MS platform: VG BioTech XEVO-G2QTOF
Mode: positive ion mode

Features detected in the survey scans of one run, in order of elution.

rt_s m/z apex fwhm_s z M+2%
258 470.188 4.0e2 2 1 -
258 435.018 3.0e2 1 - -
258 111.019 4.0e2 1 - -
258 392.042 3.0e2 1 - -
258 735.078 3.6e2 1 - -
258 207.139 6.2e2 1 - -
258 395.004 5.8e2 0 - -
258 380.038 3.7e2 1 - -
258 473.202 2.9e2 1 - -
258 649.133 4.8e2 2 - -
258 339.073 4.9e2 1 - -
258 719.113 4.6e2 1 - -
259 331.120 5.5e2 3 1 -
259 719.127 5.3e2 0 - -
259 573.276 3.0e2 1 - -
259 342.090 3.7e2 1 - -
259 391.064 3.9e2 1 - -
259 737.086 3.6e2 1 - -
259 381.042 4.2e2 1 - -
259 734.066 4.0e2 2 - -
259 336.167 3.7e2 1 - -
259 436.025 5.8e2 2 - -
259 372.127 4.0e2 2 - -
259 326.060 3.4e2 2 - -
259 513.099 3.5e2 3 - -
259 383.115 6.1e2 2 - -
259 679.157 5.7e2 2 - -
259 719.116 4.4e2 2 - -
259 1181.273 4.1e2 1 - -
259 736.076 3.9e2 2 - -
260 372.132 5.4e2 1 - -
260 381.050 3.4e2 1 - -
260 342.086 4.0e2 1 - -
260 518.136 3.3e2 2 - -
260 680.149 3.1e2 1 - -
260 545.133 3.4e2 2 - -
260 373.073 2.7e2 1 - -
260 737.086 3.6e2 1 - -
260 359.114 6.0e2 1 - -
260 326.055 3.1e2 1 - -
260 395.005 6.4e2 1 - -
260 380.044 4.6e2 1 - -
260 734.080 4.0e2 1 - -
260 130.964 2.8e2 1 - -
261 383.112 4.6e2 3 - -
261 679.146 6.0e2 4 1 -
261 229.976 3.9e2 2 - -
261 372.129 2.8e2 1 - -
261 559.195 2.7e2 1 - -
261 163.038 3.1e2 1 - -
262 386.148 4.3e2 2 - -
262 182.986 3.8e2 3 - -
262 469.182 5.6e2 1 - -
262 141.959 3.4e2 3 - -
262 513.102 3.7e2 3 - -
263 331.124 4.1e2 1 - -
263 158.002 3.3e2 1 - -
263 435.023 5.2e2 1 1 -
263 339.067 3.8e2 2 - -
263 112.017 4.3e2 2 - -
263 341.083 3.8e2 1 - -
263 545.121 2.7e2 2 - -
263 469.184 4.6e2 1 - -
263 236.171 3.0e2 1 - -
263 518.140 2.7e2 2 - -
263 279.092 2.8e2 2 - -
263 186.956 6.2e2 2 - -
264 130.967 3.8e2 1 - -
264 383.119 3.5e2 1 - -
264 217.111 2.9e2 1 - -
264 331.123 3.2e2 1 - -
264 435.026 2.8e2 1 - -
264 112.020 2.8e2 1 - -
264 141.960 3.0e2 2 - -
265 179.035 3.4e2 0 - -
265 339.068 3.1e2 2 - -
265 517.138 3.8e2 1 - -
265 180.032 2.7e2 1 - -
265 679.140 3.3e2 1 - -
265 158.004 3.2e2 1 - -
265 156.968 2.7e2 1 - -
266 128.950 4.3e2 0 - -
266 648.145 3.6e2 1 1 -
266 182.191 2.8e2 1 - -
266 469.176 3.5e2 1 - -
266 517.132 3.7e2 2 - -
266 254.088 2.7e2 2 - -
267 469.184 3.0e2 1 - -
267 254.084 3.0e2 1 - -
267 231.053 2.9e2 0 - -
267 114.036 3.8e2 1 - -
267 339.070 3.0e2 1 - -
267 317.050 4.8e2 1 - -
267 209.154 4.4e2 1 - -
267 559.203 5.5e2 2 1 -
267 541.190 4.9e2 1 1 26
268 597.158 3.2e2 1 - -
268 339.112 3.0e2 2 - -
268 576.228 2.9e2 2 - -
268 340.074 3.3e2 1 - -
269 133.102 3.6e2 1 - -
269 113.963 2.7e2 3 - -
269 128.950 3.2e2 2 - -
269 648.140 5.1e2 1 - -
269 237.114 5.8e2 2 - -
269 127.039 3.3e2 4 - -
269 517.132 3.2e2 0 - -
270 207.135 4.4e2 1 - -
270 158.004 3.2e2 1 - -
270 231.050 2.9e2 1 - -
270 182.984 3.6e2 3 - -
270 158.002 3.5e2 3 - -
270 112.018 3.1e2 1 - -
270 182.987 3.9e2 2 - -
271 171.996 3.4e2 0 - -
271 209.153 2.7e2 1 - -
271 335.064 2.8e2 1 - -
271 648.134 4.5e2 2 - -
271 231.051 3.3e2 3 - -
271 383.113 2.9e2 1 - -
271 199.988 2.7e2 2 - -
271 158.005 3.8e2 1 - -
271 209.156 3.3e2 1 - -
272 207.142 3.9e2 1 - -
272 517.131 2.9e2 2 - -
272 141.959 3.4e2 2 - -
272 648.132 3.7e2 1 1 -
272 127.039 3.1e2 2 - -
272 112.018 5.0e2 1 - -
272 472.158 3.9e2 2 - -
272 171.152 3.1e2 1 - -
272 340.085 3.0e2 1 - -
272 130.007 2.8e2 1 - -
273 176.113 4.7e2 1 - -
273 335.060 4.1e2 1 - -
273 648.119 2.7e2 1 - -
274 207.070 5.4e2 1 - -
274 165.128 2.8e2 1 - -
275 207.138 5.0e2 2 1 -
275 487.120 3.9e2 2 - -
275 112.017 3.6e2 2 - -
275 141.958 3.1e2 6 - -
275 199.985 2.7e2 2 - -
275 182.985 4.4e2 3 - -
276 141.961 3.0e2 1 - -
276 231.046 2.7e2 1 - -
276 159.965 3.5e2 1 - -
276 191.145 3.8e2 1 - -
277 335.062 5.0e2 2 - -
277 171.992 2.9e2 2 - -
277 317.048 2.9e2 2 - -
277 128.950 3.4e2 2 - -
277 112.018 3.8e2 2 - -
277 481.200 3.6e2 1 - -
277 543.212 3.4e2 1 - -
277 578.244 3.3e2 2 1 -
277 237.112 4.9e2 2 - -
277 317.053 3.2e2 2 - -
277 388.160 4.6e2 2 1 -
278 409.090 2.7e2 1 - -
278 236.169 3.5e2 4 - -
278 416.267 2.7e2 1 - -
278 207.066 6.5e2 2 - -
278 133.098 5.3e2 1 - -
278 133.102 6.6e2 3 - -
278 199.988 2.9e2 1 - -
278 184.985 2.7e2 1 - -
278 207.101 4.0e2 3 - -
278 409.162 2.9e2 2 - -
279 502.173 5.1e2 2 1 -
279 231.049 2.8e2 1 - -
279 158.003 4.9e2 1 - -
280 502.166 3.8e2 1 1 -
280 127.039 2.7e2 2 - -
280 112.016 5.0e2 1 - -
280 207.137 3.4e2 1 - -
280 592.175 2.8e2 1 - -
280 222.099 5.7e2 2 - -
281 465.097 4.9e2 1 - -
281 191.144 3.1e2 1 - -
281 182.985 4.1e2 4 - -
282 192.066 4.2e2 2 - -
282 236.169 2.8e2 1 - -
282 340.078 3.2e2 1 - -
282 541.196 6.4e2 1 - -
282 207.137 6.3e2 2 - -
282 335.061 3.1e2 1 - -
282 112.017 3.4e2 2 - -
283 112.020 4.3e2 2 - -
283 207.142 3.9e2 1 - -
284 128.952 2.7e2 2 - -
284 141.959 4.3e2 3 - -
284 199.986 2.8e2 2 - -
284 112.017 3.7e2 2 - -
284 169.977 2.7e2 1 - -
285 236.168 2.7e2 2 - -
285 171.994 2.8e2 4 - -
285 154.992 2.8e2 1 - -
286 199.987 2.7e2 1 - -
286 205.122 4.3e2 1 - -
286 575.184 2.8e2 2 - -
287 169.978 3.0e2 3 - -
287 236.165 3.2e2 1 - -
287 128.950 3.4e2 4 - -
287 159.965 3.2e2 2 - -
288 141.959 4.4e2 5 - -
288 647.118 3.9e2 1 - -
289 128.953 2.7e2 1 - -
289 647.132 5.2e2 1 - -
289 113.964 3.1e2 1 - -
290 199.991 2.9e2 1 - -
290 236.171 3.0e2 3 - -
290 158.003 5.7e2 1 - -
290 647.133 3.6e2 1 - -
291 647.123 4.7e2 1 - -
291 182.986 3.7e2 2 - -
291 171.992 2.9e2 2 - -
291 159.966 3.3e2 1 - -
292 128.952 4.0e2 2 - -
292 199.989 4.1e2 1 - -
293 159.966 3.3e2 1 - -
293 207.067 4.2e2 3 - -
293 207.064 3.5e2 1 - -
293 647.126 4.4e2 4 - -
294 182.983 2.8e2 1 - -
294 112.017 4.2e2 3 - -
294 236.168 3.6e2 4 - -
294 141.959 3.7e2 1 - -
294 154.993 2.8e2 1 - -
294 199.988 3.5e2 2 - -
295 158.003 4.5e2 1 - -
295 339.109 3.2e2 1 - -
295 592.181 3.8e2 2 - -
295 351.102 3.7e2 1 - -
296 154.995 3.1e2 1 - -
296 182.986 3.6e2 3 - -
296 171.993 3.3e2 2 - -
296 809.327 4.2e2 1 - -
296 793.329 3.0e2 2 1 -
296 335.061 5.3e2 1 - -
296 631.143 3.1e2 1 - -
296 191.140 2.9e2 1 - -
296 130.966 5.7e2 2 - -
297 236.168 4.2e2 1 - -
297 809.316 3.6e2 1 1 -
297 127.040 2.7e2 2 - -
298 209.153 5.1e2 1 - -
298 171.148 3.0e2 1 - -
298 335.062 5.3e2 2 - -
298 130.970 3.2e2 1 - -
298 457.209 4.8e2 2 - -
298 647.128 4.7e2 1 - -
298 203.130 2.9e2 1 - -
298 158.003 3.7e2 6 - -
299 209.156 4.6e2 1 - -
299 199.989 3.9e2 1 - -
299 647.122 3.7e2 1 1 -
300 156.968 3.1e2 1 - -
300 647.126 4.9e2 1 - -
300 199.989 4.1e2 1 - -
302 421.185 3.0e2 1 - -
302 133.101 3.4e2 1 - -
302 457.208 6.2e2 2 1 -
302 207.063 2.9e2 1 - -
303 439.197 6.4e2 2 - -
303 158.001 3.8e2 1 - -
303 439.190 5.9e2 1 - -
303 317.049 2.7e2 1 - -
303 209.154 2.7e2 1 - -
303 335.065 3.3e2 2 - -
303 279.094 2.9e2 2 - -
304 736.304 3.6e2 1 - -
304 154.991 3.2e2 2 - -
304 111.521 3.1e2 1 - -
304 647.127 3.3e2 2 - -
304 171.152 2.7e2 0 - -
304 182.986 4.0e2 8 - -
304 128.951 4.0e2 3 - -
304 141.959 3.6e2 1 - -
305 171.993 2.8e2 2 - -
305 335.062 3.8e2 1 - -
305 169.979 3.6e2 2 - -
305 225.146 3.3e2 1 - -
305 207.141 4.6e2 1 - -
306 158.003 4.7e2 1 - -
306 225.154 3.0e2 2 - -
306 225.150 4.0e2 2 - -
306 154.989 3.2e2 3 - -
306 573.277 4.9e2 1 1 -
307 635.272 4.9e2 2 1 -
307 573.265 4.1e2 2 - -
307 323.256 3.2e2 2 - -
308 192.052 4.3e2 2 - -
308 635.264 4.1e2 3 - -
308 512.204 3.4e2 2 - -
308 647.126 4.8e2 3 - -
309 335.062 4.2e2 3 - -
309 159.964 3.6e2 1 - -
309 192.050 2.7e2 3 - -
309 337.106 3.6e2 1 - -
309 231.049 2.7e2 1 - -
310 171.993 3.0e2 2 - -
310 317.049 2.9e2 1 - -
310 158.005 4.4e2 1 - -
310 355.120 4.6e2 1 - -
310 335.064 3.2e2 1 - -
310 199.987 5.2e2 1 - -
310 113.962 2.7e2 2 - -
311 171.150 5.9e2 4 - -
311 355.116 3.6e2 1 - -
311 159.965 2.8e2 1 - -
311 647.120 3.3e2 1 - -
312 158.003 4.2e2 1 - -
312 141.956 3.9e2 1 - -
312 191.144 3.7e2 3 - -
313 130.965 5.8e2 1 - -
313 175.148 2.7e2 1 - -
313 647.123 3.1e2 1 - -
314 130.967 6.3e2 12 - -
314 199.985 2.8e2 1 - -
314 182.988 2.8e2 1 - -
314 169.977 2.8e2 0 - -
315 128.952 3.8e2 2 - -
315 154.991 2.7e2 2 - -
315 112.018 5.7e2 1 - -
315 647.133 3.3e2 2 - -
316 141.961 3.0e2 1 - -
316 171.995 2.8e2 1 - -
316 336.112 4.2e2 1 - -
316 342.265 2.8e2 1 - -
317 128.953 2.7e2 1 - -
317 323.261 3.8e2 2 - -
317 169.980 3.5e2 1 - -
317 503.322 3.4e2 1 - -
317 207.066 3.2e2 2 - -
317 182.986 4.4e2 1 - -
317 171.992 3.3e2 3 - -
317 158.005 3.1e2 1 - -
317 575.178 3.0e2 1 - -
318 128.950 3.5e2 1 - -
318 252.109 3.0e2 3 - -
318 647.126 2.7e2 3 - -
318 138.129 2.9e2 2 - -
318 141.958 4.4e2 1 - -
318 398.168 6.1e2 2 - -
318 207.068 3.6e2 1 - -
318 154.991 3.4e2 2 - -
319 187.129 2.7e2 1 - -
319 451.077 3.9e2 1 - -
319 141.960 3.9e2 3 - -
319 158.003 3.5e2 2 - -
319 202.126 2.8e2 2 - -
319 112.021 2.8e2 1 - -
319 575.186 3.3e2 1 - -
320 113.964 2.9e2 2 - -
320 199.987 2.8e2 3 - -
320 158.005 4.2e2 2 - -
320 169.979 3.1e2 2 - -
321 191.143 3.0e2 1 - -
321 141.959 3.8e2 1 - -
321 207.068 4.1e2 1 - -
321 171.993 3.4e2 2 - -
321 543.210 3.2e2 1 - -
321 199.992 3.2e2 1 - -
321 169.975 2.7e2 2 - -
322 182.986 5.5e2 2 - -
322 176.973 2.7e2 3 - -
323 154.991 3.0e2 1 - -
323 199.988 4.3e2 3 - -
323 141.962 2.9e2 0 - -
323 128.951 5.3e2 3 - -
323 169.979 3.0e2 2 - -
323 323.255 3.2e2 1 - -
323 159.966 2.9e2 3 - -
324 503.324 3.6e2 2 - -
324 503.328 3.8e2 1 - -
324 112.020 6.1e2 1 - -
324 113.964 3.3e2 0 - -
324 171.991 3.1e2 1 - -
324 158.004 4.7e2 2 - -
325 209.153 2.8e2 2 - -
325 182.984 4.5e2 1 - -
326 158.000 3.5e2 2 - -
326 503.326 2.7e2 1 - -
326 544.209 2.9e2 3 - -
326 169.977 3.6e2 1 - -
327 366.041 4.2e2 1 - -
327 154.989 3.3e2 1 - -
327 112.018 5.3e2 3 - -
327 189.092 2.8e2 1 - -
327 379.079 2.9e2 0 - -
327 163.112 4.1e2 1 - -
327 544.205 2.8e2 0 - -
328 207.100 3.2e2 1 - -
328 182.987 4.4e2 3 - -
328 171.994 3.4e2 1 - -
328 133.102 4.8e2 3 - -
328 366.044 3.4e2 1 - -
328 209.153 3.2e2 1 - -
328 647.125 2.8e2 4 - -
